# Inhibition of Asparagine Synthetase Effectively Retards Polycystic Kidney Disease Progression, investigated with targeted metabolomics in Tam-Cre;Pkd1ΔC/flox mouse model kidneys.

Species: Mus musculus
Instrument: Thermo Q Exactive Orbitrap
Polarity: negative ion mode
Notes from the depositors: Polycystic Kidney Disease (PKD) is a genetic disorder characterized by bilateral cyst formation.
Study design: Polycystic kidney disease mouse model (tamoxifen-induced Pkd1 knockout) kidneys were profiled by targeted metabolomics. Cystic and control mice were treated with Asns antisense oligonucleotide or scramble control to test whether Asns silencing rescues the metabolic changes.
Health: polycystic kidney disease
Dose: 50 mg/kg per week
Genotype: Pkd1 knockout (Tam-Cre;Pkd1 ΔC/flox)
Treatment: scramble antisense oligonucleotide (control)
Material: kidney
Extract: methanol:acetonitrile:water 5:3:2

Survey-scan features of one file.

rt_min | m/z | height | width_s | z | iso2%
2.39 | 173.082 | 1.2e5 | 3 | - | -
2.39 | 401.141 | 1.2e5 | 6 | - | -
2.39 | 259.119 | 1.0e5 | 11 | - | -
2.39 | 242.176 | 9.8e4 | 3 | - | -
2.39 | 563.249 | 8.8e4 | 8 | - | -
2.39 | 596.348 | 8.5e4 | 2 | - | -
2.39 | 393.287 | 7.9e4 | 5 | - | -
2.39 | 136.893 | 7.6e4 | 2 | - | -
2.39 | 711.479 | 7.2e4 | 2 | - | -
2.39 | 82.954 | 7.1e4 | 7 | - | -
2.39 | 138.860 | 6.6e4 | 3 | - | -
2.39 | 779.591 | 6.3e4 | 2 | - | -
2.40 | 173.046 | 6.2e5 | 50 | - | -
2.40 | 265.181 | 2.7e5 | 1 | - | -
2.40 | 469.283 | 2.4e5 | 26 | - | -
2.40 | 152.002 | 1.4e5 | 2 | - | -
2.40 | 874.491 | 1.3e5 | 2 | - | -
2.40 | 211.170 | 1.3e5 | 2 | - | -
2.40 | 293.179 | 1.2e5 | 11 | - | -
2.40 | 367.285 | 1.1e5 | 2 | - | -
2.40 | 589.336 | 1.0e5 | 10 | - | -
2.40 | 389.340 | 9.9e4 | 5 | - | -
2.40 | 187.098 | 9.3e4 | 10 | - | -
2.40 | 156.912 | 9.0e4 | 9 | - | -
2.40 | 562.441 | 8.6e4 | 2 | - | -
2.40 | 725.995 | 8.6e4 | 2 | - | -
2.40 | 309.174 | 7.9e4 | 6 | - | -
2.40 | 82.834 | 6.6e4 | 2 | - | -
2.40 | 65.015 | 5.6e4 | 2 | - | -
2.40 | 85.725 | 5.0e5 | 2 | - | -
2.40 | 155.002 | 2.4e5 | 7 | - | -
2.40 | 136.863 | 1.9e5 | 1 | - | -
2.40 | 908.537 | 1.0e5 | 4 | - | -
2.40 | 241.217 | 9.1e4 | 5 | - | -
2.40 | 779.486 | 8.1e4 | 4 | - | -
2.40 | 143.035 | 7.8e4 | 5 | - | -
2.41 | 776.552 | 1.6e5 | 3 | - | -
2.41 | 168.989 | 1.2e5 | 4 | - | -
2.41 | 137.987 | 8.2e4 | 8 | - | -
2.41 | 85.836 | 2.0e5 | 2 | - | -
